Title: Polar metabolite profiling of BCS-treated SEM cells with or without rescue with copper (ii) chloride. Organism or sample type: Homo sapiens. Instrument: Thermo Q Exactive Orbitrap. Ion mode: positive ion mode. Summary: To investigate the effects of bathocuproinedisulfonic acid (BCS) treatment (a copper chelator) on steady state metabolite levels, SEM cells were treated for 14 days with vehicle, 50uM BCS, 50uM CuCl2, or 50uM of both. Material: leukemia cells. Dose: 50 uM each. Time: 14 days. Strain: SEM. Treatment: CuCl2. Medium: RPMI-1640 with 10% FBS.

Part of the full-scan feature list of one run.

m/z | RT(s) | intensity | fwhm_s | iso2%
297.056 | 733 | 1.8e5 | 15 | -
289.980 | 733 | 1.5e5 | 17 | -
698.966 | 733 | 8.8e4 | 11 | -
230.990 | 733 | 8.6e4 | 18 | -
569.951 | 733 | 7.6e4 | 18 | -
565.979 | 733 | 5.9e4 | 20 | -
256.030 | 735 | 1.4e5 | 14 | -
236.998 | 735 | 1.1e5 | 15 | -
292.982 | 735 | 9.2e4 | 12 | -
176.995 | 735 | 7.4e4 | 14 | -
310.008 | 737 | 1.5e5 | 12 | -
314.963 | 737 | 7.7e4 | 12 | -
363.066 | 737 | 7.0e4 | 11 | -
264.071 | 737 | 5.9e4 | 17 | -
294.082 | 738 | 1.1e5 | 27 | -
175.180 | 741 | 1.9e5 | 61 | -
405.006 | 741 | 6.9e4 | 11 | -
389.031 | 743 | 4.3e5 | 12 | -
384.076 | 743 | 3.5e5 | 12 | -
606.083 | 743 | 1.7e5 | 11 | -
706.220 | 743 | 9.6e4 | 61 | -
362.984 | 743 | 7.3e4 | 18 | -
411.013 | 743 | 6.0e4 | 12 | -
322.992 | 744 | 2.1e5 | 20 | -
341.002 | 744 | 1.2e5 | 20 | -
243.965 | 747 | 3.7e5 | 17 | -
235.092 | 747 | 2.2e5 | 20 | -
527.940 | 749 | 1.4e5 | 18 | -
618.194 | 749 | 1.2e5 | 46 | -
617.818 | 749 | 1.1e5 | 38 | -
706.364 | 749 | 9.9e4 | 14 | -
823.592 | 749 | 6.5e4 | 18 | -
284.991 | 749 | 6.2e4 | 15 | -
522.987 | 749 | 6.0e4 | 15 | -
505.959 | 750 | 6.7e5 | 17 | -
241.034 | 750 | 1.3e5 | 11 | -
258.061 | 750 | 1.1e5 | 12 | -
507.961 | 750 | 9.9e4 | 15 | -
546.987 | 750 | 7.7e4 | 15 | -
259.939 | 750 | 6.1e4 | 15 | -
543.959 | 750 | 6.0e4 | 15 | -
263.016 | 752 | 1.0e5 | 11 | -
706.077 | 755 | 1.0e5 | 15 | -
112.051 | 755 | 6.0e4 | 44 | -
263.087 | 756 | 9.6e4 | 12 | -
344.048 | 756 | 8.9e4 | 9 | -
328.074 | 758 | 3.6e5 | 11 | -
306.092 | 758 | 2.9e5 | 11 | -
617.943 | 759 | 1.5e5 | 29 | -
100.112 | 759 | 1.3e5 | 493 | -
189.179 | 759 | 9.9e4 | 64 | -
189.160 | 761 | 4.2e5 | 18 | -
424.100 | 767 | 1.9e5 | 11 | -
116.071 | 770 | 7.0e5 | 21 | -
547.080 | 770 | 1.6e5 | 14 | -
115.087 | 773 | 1.6e5 | 20 | -
369.248 | 775 | 2.4e5 | 18 | -
272.022 | 776 | 1.7e5 | 20 | -
292.951 | 776 | 7.0e4 | 18 | -
300.053 | 778 | 1.5e5 | 20 | -
405.026 | 781 | 1.7e5 | 14 | -
706.364 | 781 | 7.5e4 | 47 | -
400.070 | 782 | 1.4e5 | 12 | -
545.982 | 787 | 1.1e5 | 20 | -
563.975 | 788 | 6.2e5 | 17 | 16
144.102 | 788 | 4.4e5 | 23 | -
545.967 | 788 | 2.2e5 | 15 | -
605.003 | 788 | 6.6e4 | 15 | -
603.023 | 788 | 6.1e4 | 9 | -
405.008 | 790 | 1.4e5 | 11 | -
598.066 | 790 | 1.3e5 | 12 | -
585.958 | 790 | 1.2e5 | 18 | -
586.992 | 790 | 8.9e4 | 20 | -
705.933 | 790 | 8.8e4 | 21 | -
567.945 | 790 | 7.1e4 | 18 | -
200.103 | 791 | 7.6e4 | 55 | -
562.991 | 791 | 7.3e4 | 21 | -
152.056 | 795 | 1.4e5 | 40 | -
177.055 | 796 | 9.1e4 | 502 | -
243.158 | 796 | 7.3e4 | 18 | -
621.439 | 799 | 1.1e5 | 31 | -
279.010 | 801 | 4.4e5 | 12 | -
257.029 | 801 | 1.0e5 | 12 | -
157.170 | 801 | 8.7e4 | 116 | -
239.018 | 801 | 6.8e4 | 11 | -
294.984 | 801 | 6.5e4 | 11 | -
164.085 | 802 | 2.9e5 | 125 | -
157.080 | 804 | 1.4e5 | 127 | -
617.818 | 804 | 1.3e5 | 9 | -
621.188 | 804 | 7.6e4 | 37 | -
709.786 | 805 | 1.5e5 | 35 | -
618.068 | 805 | 1.5e5 | 8 | -
709.642 | 810 | 9.9e4 | 21 | -
827.918 | 814 | 7.3e4 | 51 | -
988.877 | 816 | 2.0e5 | 6 | -
988.406 | 817 | 1.4e5 | 18 | -
989.054 | 817 | 9.6e4 | 8 | -
618.318 | 817 | 6.5e4 | 12 | -
712.215 | 817 | 6.1e4 | 25 | -
142.948 | 817 | 6.1e4 | 98 | -
118.079 | 819 | 7.5e5 | 125 | -
933.774 | 819 | 7.2e4 | 15 | -
988.641 | 822 | 2.0e5 | 15 | -
988.819 | 822 | 1.8e5 | 11 | -
988.582 | 822 | 1.8e5 | 15 | -
988.347 | 824 | 6.4e4 | 18 | -
988.523 | 825 | 1.8e5 | 15 | -
400.886 | 825 | 6.8e4 | 70 | -
933.551 | 828 | 7.8e4 | 21 | -
139.075 | 828 | 7.0e4 | 491 | -
933.607 | 830 | 8.5e4 | 11 | -
988.759 | 831 | 1.6e5 | 20 | -
710.216 | 833 | 1.6e5 | 43 | -
933.720 | 833 | 9.6e4 | 17 | -
712.357 | 833 | 9.3e4 | 15 | -
827.919 | 833 | 7.9e4 | 24 | -
555.143 | 834 | 5.8e5 | 11 | -
276.071 | 834 | 5.0e5 | 11 | -
246.181 | 834 | 4.6e5 | 17 | -
367.133 | 834 | 4.4e5 | 11 | -
286.055 | 834 | 3.8e5 | 11 | -
212.055 | 834 | 3.1e5 | 11 | -
258.060 | 834 | 2.7e5 | 11 | -
380.128 | 834 | 2.1e5 | 11 | -
250.051 | 834 | 1.7e5 | 38 | -
385.071 | 834 | 1.6e5 | 14 | -
382.013 | 834 | 1.2e5 | 11 | -
468.181 | 834 | 1.1e5 | 9 | -
240.050 | 834 | 1.0e5 | 11 | -
681.094 | 834 | 9.9e4 | 6 | -
492.181 | 834 | 9.2e4 | 6 | -
660.170 | 834 | 8.2e4 | 6 | -
166.050 | 834 | 7.2e4 | 9 | -
401.048 | 834 | 6.6e4 | 9 | -
235.092 | 834 | 6.0e4 | 23 | -
366.039 | 836 | 6.0e5 | 14 | -
476.195 | 836 | 4.2e5 | 9 | -
194.045 | 836 | 4.0e5 | 11 | -
388.021 | 836 | 1.8e5 | 14 | -
687.105 | 836 | 1.6e5 | 9 | -
407.053 | 836 | 1.3e5 | 14 | -
422.035 | 836 | 1.3e5 | 11 | -
464.003 | 836 | 1.2e5 | 11 | -
425.139 | 836 | 9.0e4 | 8 | -
322.056 | 836 | 8.5e4 | 11 | -
84.081 | 836 | 7.9e4 | 23 | -
779.512 | 836 | 7.9e4 | 15 | -
706.220 | 836 | 7.6e4 | 27 | -
176.034 | 836 | 7.3e4 | 8 | -
400.052 | 836 | 6.1e4 | 8 | -
154.124 | 837 | 4.9e5 | 20 | -
90.094 | 837 | 1.8e5 | 20 | -
154.130 | 837 | 1.4e5 | 18 | -
621.564 | 837 | 1.1e5 | 23 | -
366.213 | 837 | 1.0e5 | 15 | -
621.690 | 837 | 1.0e5 | 14 | -
101.071 | 837 | 9.8e4 | 409 | -
136.100 | 839 | 2.7e5 | 18 | -
164.091 | 839 | 1.4e5 | 130 | -
714.638 | 839 | 1.4e5 | 24 | -
828.085 | 839 | 1.2e5 | 14 | -
766.693 | 839 | 8.1e4 | 14 | -
714.721 | 840 | 1.5e5 | 29 | -
705.934 | 840 | 7.5e4 | 38 | -
177.109 | 842 | 1.2e5 | 20 | -
714.470 | 842 | 9.1e4 | 20 | -
779.786 | 842 | 8.7e4 | 17 | -
110.071 | 843 | 1.3e5 | 124 | -
714.554 | 843 | 1.1e5 | 33 | -
199.091 | 845 | 1.4e5 | 23 | -
988.702 | 845 | 9.2e4 | 12 | -
714.972 | 846 | 8.9e4 | 17 | -
779.420 | 848 | 9.0e4 | 24 | -
779.603 | 848 | 7.9e4 | 21 | -
621.815 | 849 | 6.3e4 | 15 | -
712.071 | 857 | 8.1e4 | 12 | -
779.694 | 857 | 7.0e4 | 17 | -
709.929 | 862 | 2.1e5 | 8 | -
70.065 | 862 | 1.9e5 | 8 | -
621.314 | 862 | 1.4e5 | 56 | -
244.932 | 862 | 6.9e4 | 23 | -
185.153 | 862 | 6.5e4 | 177 | -
827.750 | 863 | 6.1e4 | 15 | -
185.118 | 865 | 1.7e5 | 8 | -
138.105 | 866 | 2.5e5 | 9 | -
714.971 | 866 | 1.1e5 | 8 | -
712.357 | 866 | 9.7e4 | 20 | -
993.500 | 866 | 6.0e4 | 32 | -
218.186 | 868 | 2.6e5 | 111 | -
175.129 | 868 | 1.5e5 | 27 | -
130.097 | 869 | 6.1e5 | 23 | -
184.130 | 869 | 4.4e5 | 26 | -
253.096 | 869 | 1.6e5 | 27 | -
617.943 | 869 | 1.3e5 | 5 | -
237.169 | 869 | 1.0e5 | 347 | -
213.075 | 869 | 7.6e4 | 26 | -
202.144 | 869 | 6.4e4 | 210 | -
421.320 | 869 | 6.0e4 | 222 | -
158.092 | 871 | 7.1e5 | 26 | -
197.101 | 871 | 7.0e5 | 21 | -
175.125 | 871 | 2.9e5 | 26 | -
175.109 | 871 | 2.6e5 | 26 | -
70.065 | 871 | 2.5e5 | 20 | -
219.083 | 871 | 2.5e5 | 18 | -
149.060 | 871 | 2.1e5 | 621 | -
175.131 | 871 | 1.5e5 | 8 | -
75.075 | 871 | 1.2e5 | 26 | -
157.108 | 871 | 1.2e5 | 21 | -
386.205 | 871 | 8.2e4 | 18 | -
179.091 | 871 | 7.9e4 | 24 | -
235.057 | 871 | 7.3e4 | 14 | -
617.818 | 871 | 6.5e4 | 18 | -
237.081 | 871 | 6.2e4 | 14 | -
175.111 | 872 | 4.5e5 | 27 | -
207.109 | 872 | 3.3e5 | 21 | -
116.071 | 872 | 2.8e5 | 30 | -
185.118 | 872 | 2.5e5 | 26 | -
712.073 | 872 | 1.1e5 | 21 | -
621.189 | 872 | 1.0e5 | 29 | -
238.115 | 872 | 9.8e4 | 24 | -
181.122 | 872 | 6.4e4 | 476 | -
156.991 | 872 | 6.1e4 | 303 | -
229.091 | 874 | 1.3e5 | 17 | -
187.131 | 874 | 1.3e5 | 26 | -
263.104 | 874 | 9.4e4 | 21 | -
391.051 | 874 | 7.5e4 | 23 | -
125.038 | 874 | 6.2e4 | 326 | -
167.104 | 875 | 2.5e5 | 26 | -
185.136 | 875 | 2.1e5 | 24 | -
175.107 | 875 | 1.1e5 | 30 | -
122.084 | 875 | 1.1e5 | 21 | -
186.134 | 875 | 6.6e4 | 15 | -
73.065 | 875 | 6.2e4 | 20 | -
100.087 | 877 | 5.7e5 | 56 | -
185.134 | 877 | 1.5e5 | 26 | -
712.214 | 877 | 8.8e4 | 30 | -
210.100 | 877 | 7.5e4 | 136 | -
828.419 | 878 | 1.1e5 | 9 | -
185.139 | 878 | 8.2e4 | 24 | -
710.359 | 880 | 1.0e5 | 35 | -
304.899 | 880 | 8.1e4 | 217 | -
428.035 | 880 | 6.0e4 | 23 | -
396.914 | 890 | 9.6e4 | 205 | -
766.770 | 895 | 8.0e4 | 15 | -
618.068 | 901 | 6.5e4 | 9 | -
189.135 | 903 | 3.0e5 | 23 | -
382.875 | 904 | 7.3e4 | 239 | -
278.902 | 906 | 6.2e4 | 245 | -
710.073 | 910 | 2.1e5 | 35 | -
163.071 | 910 | 1.3e5 | 73 | -
322.909 | 932 | 8.8e4 | 245 | -
714.722 | 932 | 7.6e4 | 12 | -
146.092 | 936 | 5.5e5 | 38 | -
129.066 | 936 | 2.0e5 | 44 | -
261.121 | 936 | 7.4e4 | 172 | -
712.214 | 938 | 9.8e4 | 18 | -
214.099 | 938 | 6.8e4 | 104 | -
117.070 | 944 | 1.5e5 | 110 | -
170.117 | 944 | 1.2e5 | 208 | -
160.097 | 944 | 8.6e4 | 335 | -
617.818 | 944 | 7.8e4 | 37 | -
367.003 | 944 | 6.6e4 | 31 | -
152.047 | 946 | 7.5e5 | 513 | -
113.071 | 946 | 2.3e5 | 99 | -
138.091 | 946 | 2.1e5 | 600 | -
283.078 | 946 | 9.0e4 | 101 | -
156.102 | 946 | 7.8e4 | 256 | -
254.175 | 946 | 7.6e4 | 87 | -
158.117 | 946 | 7.0e4 | 147 | -
193.134 | 947 | 9.0e4 | 227 | -
115.075 | 949 | 7.6e4 | 516 | -
623.314 | 949 | 6.8e4 | 21 | -
316.176 | 953 | 1.7e5 | 109 | -
621.690 | 955 | 8.0e4 | 35 | -
212.087 | 955 | 5.9e4 | 55 | -
714.723 | 961 | 6.3e4 | 17 | -
87.104 | 964 | 6.0e4 | 149 | -
618.069 | 965 | 6.7e4 | 78 | -
212.087 | 965 | 6.1e4 | 55 | -
212.084 | 967 | 7.5e4 | 93 | -
155.107 | 969 | 1.6e5 | 490 | -
198.185 | 969 | 6.9e4 | 124 | -
186.149 | 969 | 6.1e4 | 451 | -
250.988 | 972 | 8.4e4 | 107 | -
250.051 | 973 | 1.2e5 | 186 | -
200.164 | 975 | 7.8e4 | 112 | -
618.194 | 975 | 6.3e4 | 14 | -
360.230 | 975 | 6.2e4 | 40 | -
315.174 | 976 | 6.3e5 | 112 | -
241.154 | 976 | 1.3e5 | 127 | -
198.112 | 976 | 9.4e4 | 146 | -
198.124 | 976 | 7.9e4 | 113 | -
169.133 | 978 | 8.8e4 | 209 | -
109.101 | 978 | 7.5e4 | 349 | -
709.643 | 978 | 6.8e4 | 34 | -
161.096 | 979 | 6.4e4 | 199 | -
400.242 | 981 | 9.0e4 | 149 | -
206.113 | 982 | 1.5e5 | 29 | -
147.080 | 982 | 7.4e4 | 149 | -
200.128 | 982 | 7.3e4 | 200 | -
436.340 | 982 | 7.2e4 | 80 | -
617.818 | 984 | 7.3e4 | 18 | -
162.076 | 984 | 6.9e4 | 150 | -
172.133 | 985 | 6.5e5 | 209 | -
214.091 | 985 | 4.1e5 | 110 | -
194.085 | 985 | 1.3e5 | 87 | -
383.216 | 985 | 9.4e4 | 332 | -
277.179 | 985 | 8.4e4 | 86 | -
252.159 | 985 | 8.0e4 | 160 | -
284.196 | 985 | 6.3e4 | 84 | -
168.138 | 987 | 1.8e5 | 156 | -
112.087 | 987 | 1.6e5 | 101 | -
276.195 | 987 | 9.6e4 | 124 | -
236.123 | 987 | 9.4e4 | 29 | -
182.077 | 987 | 6.2e4 | 315 | -
313.175 | 988 | 6.7e4 | 153 | -
391.959 | 991 | 1.1e5 | 312 | -
400.886 | 991 | 8.7e4 | 250 | -
173.117 | 991 | 7.9e4 | 218 | -
137.096 | 993 | 6.4e4 | 332 | -
144.077 | 998 | 1.1e5 | 40 | -
151.112 | 998 | 8.5e4 | 500 | -
172.097 | 998 | 8.4e4 | 506 | -
205.086 | 999 | 1.4e5 | 493 | -
162.087 | 1002 | 2.0e5 | 41 | -
126.066 | 1002 | 6.2e4 | 48 | -
335.944 | 1007 | 6.7e4 | 172 | -
176.103 | 1015 | 4.0e5 | 31 | -
146.092 | 1033 | 1.9e5 | 49 | -
274.994 | 1035 | 1.2e5 | 141 | -
311.944 | 1038 | 1.8e5 | 169 | -
233.967 | 1038 | 1.4e5 | 138 | -
346.981 | 1041 | 8.5e4 | 158 | -
375.936 | 1044 | 1.5e5 | 178 | -
378.899 | 1044 | 1.2e5 | 143 | -
257.967 | 1044 | 1.1e5 | 151 | -
351.936 | 1045 | 2.1e5 | 149 | -
164.103 | 1048 | 3.8e5 | 48 | -
270.148 | 1053 | 3.1e5 | 71 | -
367.092 | 1053 | 8.8e4 | 94 | -
449.336 | 1053 | 8.5e4 | 95 | -
441.269 | 1053 | 7.7e4 | 91 | -
280.983 | 1055 | 6.9e4 | 172 | -
393.945 | 1058 | 6.4e4 | 102 | -
518.256 | 1061 | 6.5e4 | 91 | -
352.920 | 1064 | 1.1e5 | 135 | -
440.942 | 1065 | 6.2e4 | 29 | -
452.880 | 1068 | 1.3e5 | 138 | -
166.090 | 1068 | 7.1e4 | 32 | -
135.076 | 1072 | 1.3e5 | 32 | -
315.969 | 1072 | 6.2e4 | 72 | -
274.944 | 1073 | 1.4e5 | 91 | -
198.001 | 1076 | 2.3e5 | 122 | -
174.001 | 1076 | 1.1e5 | 111 | -
405.198 | 1078 | 6.6e4 | 57 | -
210.100 | 1078 | 6.1e4 | 99 | -
461.357 | 1078 | 6.0e4 | 99 | -
202.180 | 1079 | 3.1e5 | 602 | -
197.017 | 1081 | 1.5e5 | 140 | -
438.840 | 1084 | 1.1e5 | 42 | -
143.040 | 1085 | 4.4e5 | 129 | -
374.902 | 1085 | 3.4e5 | 71 | -
297.959 | 1085 | 1.1e5 | 126 | -
273.960 | 1085 | 8.9e4 | 92 | -
120.024 | 1087 | 1.2e5 | 86 | -
418.892 | 1087 | 6.6e4 | 48 | -
119.040 | 1089 | 1.4e5 | 97 | -
296.925 | 1090 | 2.0e5 | 34 | -
161.050 | 1090 | 1.8e5 | 115 | -
400.855 | 1090 | 7.6e4 | 11 | -
422.864 | 1090 | 7.1e4 | 35 | -
218.949 | 1092 | 1.3e5 | 21 | -
362.897 | 1092 | 1.1e5 | 11 | -
202.934 | 1092 | 7.4e4 | 14 | -
158.165 | 1095 | 4.5e5 | 51 | -
203.223 | 1095 | 7.7e4 | 15 | -
141.091 | 1101 | 8.8e4 | 413 | -
235.169 | 1101 | 6.2e4 | 51 | -
199.181 | 1104 | 2.0e5 | 612 | -
226.936 | 1104 | 1.7e5 | 41 | -
73.065 | 1105 | 7.7e4 | 224 | -
128.964 | 1107 | 3.2e5 | 9 | -
102.974 | 1107 | 3.0e5 | 26 | -
217.104 | 1107 | 2.7e5 | 31 | -
84.963 | 1107 | 2.5e5 | 10 | -
418.870 | 1107 | 2.0e5 | 32 | -
202.921 | 1107 | 1.3e5 | 16 | -
77.642 | 1107 | 1.1e5 | 6 | -
234.929 | 1108 | 6.2e5 | 9 | -
728.317 | 1108 | 4.3e5 | 22 | -
128.969 | 1108 | 3.2e5 | 9 | -
938.274 | 1108 | 3.2e5 | 18 | -
783.771 | 1108 | 2.4e5 | 22 | -
166.975 | 1108 | 2.2e5 | 32 | -
169.980 | 1108 | 1.8e5 | 12 | -
95.060 | 1108 | 1.8e5 | 7 | -
79.646 | 1108 | 1.4e5 | 9 | -
73.195 | 1108 | 1.2e5 | 15 | -
274.924 | 1109 | 5.4e5 | 19 | -
527.886 | 1109 | 4.0e5 | 19 | -
